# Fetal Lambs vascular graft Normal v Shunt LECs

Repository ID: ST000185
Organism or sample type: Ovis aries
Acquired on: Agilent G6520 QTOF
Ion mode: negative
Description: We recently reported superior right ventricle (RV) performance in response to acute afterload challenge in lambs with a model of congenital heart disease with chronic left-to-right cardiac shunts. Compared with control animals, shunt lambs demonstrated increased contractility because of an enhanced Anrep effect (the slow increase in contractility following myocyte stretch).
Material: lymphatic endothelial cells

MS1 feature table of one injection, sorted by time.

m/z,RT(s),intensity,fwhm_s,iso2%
171.102,461,1.6e3,20,-
280.986,461,1.3e3,13,-
176.983,461,9.8e2,21,-
323.010,462,1.6e3,74,-
249.974,462,1.3e3,53,-
381.087,462,1.1e3,11,-
131.070,462,9.4e2,9,-
222.023,462,8.8e2,16,-
470.898,462,8.5e2,29,-
208.071,463,1.3e3,44,-
186.966,463,1.3e3,78,-
269.247,463,9.7e2,12,-
250.014,463,9.2e2,14,-
255.026,463,8.7e2,28,-
444.943,463,8.2e2,9,-
241.214,464,1.1e3,8,-
235.182,464,9.6e2,22,-
486.938,464,9.2e2,18,-
249.156,464,8.5e2,7,-
284.267,465,1.7e3,34,-
184.961,465,1.1e3,78,-
241.972,466,9.8e2,39,-
352.850,466,8.4e2,9,-
202.028,467,1.6e3,11,-
264.160,467,1.5e3,12,-
339.200,467,1.0e3,64,-
264.156,468,1.6e3,10,-
285.098,468,1.3e3,14,-
285.043,468,1.2e3,19,-
232.922,468,1.1e3,8,-
277.203,468,8.5e2,15,-
164.998,469,1.5e3,8,-
218.921,469,1.1e3,9,-
202.987,470,1.7e3,14,-
196.877,470,1.2e3,22,-
365.019,470,9.8e2,30,-
262.931,470,8.8e2,13,-
351.228,470,8.3e2,16,-
544.964,471,9.7e2,52,-
174.955,471,8.7e2,27,-
